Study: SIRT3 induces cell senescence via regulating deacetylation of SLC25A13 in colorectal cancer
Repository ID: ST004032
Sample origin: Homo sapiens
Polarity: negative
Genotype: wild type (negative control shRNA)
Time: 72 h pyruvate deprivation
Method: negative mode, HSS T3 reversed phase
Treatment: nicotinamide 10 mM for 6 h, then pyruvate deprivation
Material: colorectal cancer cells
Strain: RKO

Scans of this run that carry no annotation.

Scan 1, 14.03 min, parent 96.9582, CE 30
peak_list = [(78.9572,100),(96.9583,62)]

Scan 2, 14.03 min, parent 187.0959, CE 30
peak_list = [(61.9866,21),(78.9570,6),(97.0638,6),(99.9240,24),(99.9472,15),(115.9190,14),(116.9268,8),(122.8922,21),(125.0953,100),(125.8713,52),(126.0986,6),(141.8663,90),(143.8818,7),(143.9373,14),(157.8612,37),(159.8770,47),(169.0853,4),(187.0959,82)]

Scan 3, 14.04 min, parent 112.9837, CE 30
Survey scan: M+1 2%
peak_list = [(68.9939,100),(112.9836,5)]

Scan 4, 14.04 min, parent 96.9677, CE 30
peak_list = [(78.9572,100),(96.9678,18)]

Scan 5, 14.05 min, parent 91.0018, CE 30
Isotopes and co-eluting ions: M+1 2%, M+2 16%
peak_list = [(50.0019,14),(65.0127,100),(80.0854,4)]

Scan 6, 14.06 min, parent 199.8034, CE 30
peak_list = [(61.9866,4),(103.9183,18),(124.8893,4),(125.8971,4),(139.1108,3),(143.9078,9),(155.8951,5),(156.1007,2),(162.8373,63),(164.8343,57),(171.9029,3),(199.8034,100)]

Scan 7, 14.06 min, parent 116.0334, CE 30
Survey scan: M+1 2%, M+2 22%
peak_list = [(73.0277,54),(74.0227,5),(99.0070,5),(99.9239,100),(116.0332,6)]

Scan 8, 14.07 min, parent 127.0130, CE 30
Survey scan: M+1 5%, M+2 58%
peak_list = [(72.9188,4),(82.0278,25),(83.0477,5),(84.0436,20),(85.0275,6),(85.0388,6),(86.0227,5),(110.0219,4),(121.8394,4),(127.0129,100)]

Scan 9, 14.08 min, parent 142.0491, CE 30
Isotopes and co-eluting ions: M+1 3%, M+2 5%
peak_list = [(99.0432,12),(114.0539,8),(123.9004,9),(142.0492,100)]

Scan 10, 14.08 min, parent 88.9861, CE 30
peak_list = [(59.0121,77),(60.9913,100),(70.0458,22),(71.0120,86),(87.0068,99),(88.9862,41)]

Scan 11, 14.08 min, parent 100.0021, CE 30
peak_list = [(55.0172,3),(57.0329,43),(58.0280,2),(59.0119,12),(71.0118,4),(72.0148,2),(72.9913,59),(73.0277,28),(83.0121,3),(100.0021,100)]

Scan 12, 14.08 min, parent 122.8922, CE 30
peak_list = [(66.0331,4),(67.0284,4),(79.0279,3),(81.0439,5),(82.0281,9),(82.0392,8),(87.9235,32),(94.0279,27),(95.0119,85),(96.0154,3),(96.0435,12),(105.9338,14),(122.8924,100)]

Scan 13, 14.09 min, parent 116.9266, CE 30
peak_list = [(73.0276,8),(99.9239,13),(100.9240,2),(116.9266,100)]

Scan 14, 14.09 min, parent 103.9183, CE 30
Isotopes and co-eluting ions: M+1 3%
peak_list = [(59.0120,3),(72.9914,8),(74.0229,1),(75.0069,8),(87.9235,4),(103.9183,100)]

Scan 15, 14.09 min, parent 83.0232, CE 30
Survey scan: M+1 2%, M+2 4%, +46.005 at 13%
peak_list = [(69.2893,2),(83.0232,100)]

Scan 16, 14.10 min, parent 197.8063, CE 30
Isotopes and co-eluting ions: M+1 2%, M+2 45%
peak_list = [(61.9866,5),(103.9183,22),(122.8922,8),(123.9002,5),(141.9106,14),(153.8983,5),(160.8403,34),(162.8373,90),(169.9059,4),(197.8063,100)]

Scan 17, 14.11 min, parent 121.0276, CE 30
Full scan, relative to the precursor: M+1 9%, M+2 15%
peak_list = [(66.0331,1),(94.0280,18),(108.0198,1),(121.0276,100)]

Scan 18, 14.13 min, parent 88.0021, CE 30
peak_list = [(59.0120,33),(60.9914,100),(67.0144,5),(71.0119,35),(88.0022,46)]

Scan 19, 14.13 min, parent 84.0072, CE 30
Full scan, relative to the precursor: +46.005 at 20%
peak_list = [(57.9915,100),(62.0153,15),(68.9247,33),(68.9285,65),(79.9027,13),(84.0069,30)]

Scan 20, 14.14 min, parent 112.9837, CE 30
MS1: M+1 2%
peak_list = [(68.9939,100),(69.0329,6),(85.0276,4),(86.0228,4),(96.0071,5),(112.9837,5)]

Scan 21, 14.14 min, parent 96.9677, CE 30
peak_list = [(78.9572,100),(96.9678,19)]

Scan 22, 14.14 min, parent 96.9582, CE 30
peak_list = [(78.9572,100),(96.9582,49)]

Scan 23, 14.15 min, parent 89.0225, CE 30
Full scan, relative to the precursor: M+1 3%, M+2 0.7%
peak_list = [(59.0120,2),(60.9913,5),(71.0120,4),(87.0069,2),(89.0225,100)]

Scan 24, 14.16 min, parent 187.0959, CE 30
peak_list = [(61.9866,14),(78.9571,6),(97.0639,6),(99.9239,18),(99.9472,9),(115.9189,11),(116.9266,7),(122.8923,15),(125.0953,100),(125.8713,47),(126.0988,7),(141.8663,71),(143.8819,8),(143.9370,12),(157.8614,29),(159.8771,42),(159.8915,6),(187.0959,81)]

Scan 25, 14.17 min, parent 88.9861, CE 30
peak_list = [(59.0119,27),(60.9913,100),(71.0120,34),(87.0070,24),(88.9863,42)]

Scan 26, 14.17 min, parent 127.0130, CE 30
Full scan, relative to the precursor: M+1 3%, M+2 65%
peak_list = [(78.9947,4),(82.0280,24),(83.0121,6),(83.0481,5),(84.0436,6),(85.0277,4),(85.0390,5),(86.0230,4),(99.0065,4),(127.0131,100)]

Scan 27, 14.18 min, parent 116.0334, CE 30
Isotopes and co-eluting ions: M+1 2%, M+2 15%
peak_list = [(59.0119,4),(72.0436,4),(73.0277,100),(74.0228,6),(88.0385,5),(98.0228,4),(99.0067,10),(99.9239,85),(116.0335,14)]

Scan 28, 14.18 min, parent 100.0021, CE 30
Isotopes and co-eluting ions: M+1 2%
peak_list = [(57.0328,41),(59.0119,10),(69.0280,5),(69.0318,4),(71.0121,4),(72.9913,82),(73.0277,26),(100.0022,100)]

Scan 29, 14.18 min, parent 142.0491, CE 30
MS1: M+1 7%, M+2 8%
peak_list = [(67.0576,4),(99.0432,16),(123.9007,5),(142.0489,100)]

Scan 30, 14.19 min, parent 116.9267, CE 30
peak_list = [(73.0277,12),(74.0229,1),(99.0070,1),(99.9239,14),(100.9240,1),(116.9266,100)]

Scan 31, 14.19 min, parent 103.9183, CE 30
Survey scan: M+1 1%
peak_list = [(59.0119,2),(72.9913,8),(75.0068,8),(87.9234,3),(103.9183,100)]

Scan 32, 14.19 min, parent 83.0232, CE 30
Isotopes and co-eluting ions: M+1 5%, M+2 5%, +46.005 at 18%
peak_list = [(55.0172,1),(66.9573,1),(83.0232,100)]

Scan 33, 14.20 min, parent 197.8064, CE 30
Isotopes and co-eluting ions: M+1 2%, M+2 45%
peak_list = [(61.9866,4),(103.9183,18),(122.8922,5),(123.9002,4),(141.9107,10),(153.8982,4),(160.8403,33),(162.8373,86),(169.9057,3),(197.8064,100)]

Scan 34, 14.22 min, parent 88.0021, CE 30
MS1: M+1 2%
peak_list = [(59.0120,17),(60.9913,100),(71.0119,26),(88.0022,30)]

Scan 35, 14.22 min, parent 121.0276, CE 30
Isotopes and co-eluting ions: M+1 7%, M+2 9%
peak_list = [(66.0331,2),(93.0327,1),(94.0280,19),(108.0197,1),(121.0276,100)]

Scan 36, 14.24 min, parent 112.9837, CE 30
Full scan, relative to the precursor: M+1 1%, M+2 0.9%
peak_list = [(68.9939,100),(69.0328,8),(85.0275,8),(86.0229,5),(96.0073,5),(112.9840,6)]

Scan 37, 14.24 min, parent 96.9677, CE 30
peak_list = [(78.9572,100),(96.9678,18)]

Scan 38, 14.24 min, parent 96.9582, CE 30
peak_list = [(78.9572,100),(96.9583,40)]

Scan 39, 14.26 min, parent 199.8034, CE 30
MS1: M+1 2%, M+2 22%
peak_list = [(61.9867,3),(103.9184,14),(124.8895,3),(125.8973,3),(139.1108,2),(143.9076,7),(155.8951,2),(162.8373,57),(164.8344,51),(171.9028,2),(199.8035,100)]

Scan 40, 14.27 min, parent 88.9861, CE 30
peak_list = [(59.0121,18),(60.9913,100),(71.0120,24),(87.0069,20),(88.9862,66)]

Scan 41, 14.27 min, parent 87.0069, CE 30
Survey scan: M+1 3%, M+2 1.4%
peak_list = [(50.1022,2),(57.7955,2),(59.0120,2),(68.8588,12),(76.0121,2),(87.0069,100)]

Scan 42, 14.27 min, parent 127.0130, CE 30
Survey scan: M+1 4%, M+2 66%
peak_list = [(77.0824,4),(82.0280,19),(84.0435,18),(127.0130,100)]

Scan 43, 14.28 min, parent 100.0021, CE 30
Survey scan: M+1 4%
peak_list = [(57.0329,40),(59.0119,13),(71.0118,4),(72.9913,96),(73.0278,21),(83.0116,5),(100.0022,100)]

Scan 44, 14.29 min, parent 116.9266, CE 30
peak_list = [(59.0120,1),(72.0071,1),(73.0277,22),(74.0229,1),(74.0309,1),(99.0069,2),(99.9239,15),(100.9240,1),(116.9267,100)]

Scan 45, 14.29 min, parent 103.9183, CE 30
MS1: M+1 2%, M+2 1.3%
peak_list = [(59.0120,3),(72.9913,10),(74.0228,2),(75.0069,7),(87.9233,3),(103.9183,100)]

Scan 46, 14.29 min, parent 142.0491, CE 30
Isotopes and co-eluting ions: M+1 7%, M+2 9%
peak_list = [(71.0485,4),(85.8976,4),(99.0434,8),(99.0797,5),(142.0492,100)]

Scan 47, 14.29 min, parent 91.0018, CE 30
peak_list = [(50.0017,7),(65.0128,100)]

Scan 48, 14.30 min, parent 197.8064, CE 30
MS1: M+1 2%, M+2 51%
peak_list = [(61.9866,5),(103.9184,20),(122.8922,6),(123.9002,5),(141.9107,10),(153.8981,4),(160.8403,33),(162.8374,84),(169.9059,4),(197.8064,100)]

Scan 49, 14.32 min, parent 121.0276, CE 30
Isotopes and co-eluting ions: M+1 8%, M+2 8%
peak_list = [(66.0330,1),(68.9148,1),(94.0279,18),(108.0196,2),(121.0276,100)]

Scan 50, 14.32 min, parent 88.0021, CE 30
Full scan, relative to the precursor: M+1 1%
peak_list = [(59.0120,15),(60.9913,100),(71.0120,19),(88.0023,6)]

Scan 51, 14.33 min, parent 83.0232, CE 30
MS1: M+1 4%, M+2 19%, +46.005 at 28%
peak_list = [(66.0642,1),(71.0309,1),(83.0232,100)]

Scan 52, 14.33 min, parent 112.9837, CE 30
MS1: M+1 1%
peak_list = [(68.9939,100),(69.0328,11),(85.0277,10),(86.0228,5),(96.0073,7),(112.9839,6)]

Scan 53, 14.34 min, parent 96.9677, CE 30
peak_list = [(78.9572,100),(96.9678,19)]

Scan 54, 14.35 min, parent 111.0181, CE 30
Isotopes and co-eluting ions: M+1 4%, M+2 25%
peak_list = [(67.0282,1),(68.0122,4),(70.0279,1),(83.0120,1),(111.0181,100)]

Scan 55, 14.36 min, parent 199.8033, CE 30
peak_list = [(61.9864,3),(103.9184,12),(124.8891,4),(125.8972,3),(139.1110,2),(143.9079,8),(162.8374,61),(164.8344,57),(171.9030,3),(199.8034,100)]

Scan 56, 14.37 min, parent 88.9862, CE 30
peak_list = [(59.0120,13),(60.9913,100),(71.0121,22),(87.0070,16),(88.9862,61)]

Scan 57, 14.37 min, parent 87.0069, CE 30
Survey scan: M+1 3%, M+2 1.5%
peak_list = [(52.7158,2),(55.0508,2),(57.1838,2),(59.0120,4),(68.8558,6),(68.8597,7),(69.1674,2),(87.0069,100)]

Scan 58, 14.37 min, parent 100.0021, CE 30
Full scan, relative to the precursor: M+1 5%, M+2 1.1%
peak_list = [(57.0329,51),(59.0120,10),(71.0118,4),(72.9913,96),(73.0277,26),(100.0022,100)]

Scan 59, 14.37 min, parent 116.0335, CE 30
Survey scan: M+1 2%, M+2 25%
peak_list = [(59.0120,4),(72.0436,5),(73.0277,100),(74.0230,9),(98.0228,4),(99.0068,9),(99.9239,54),(116.0334,14)]

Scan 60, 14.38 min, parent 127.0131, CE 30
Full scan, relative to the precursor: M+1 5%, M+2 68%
peak_list = [(69.0857,25),(82.0278,20),(84.0436,15),(86.0229,7),(127.0130,100)]
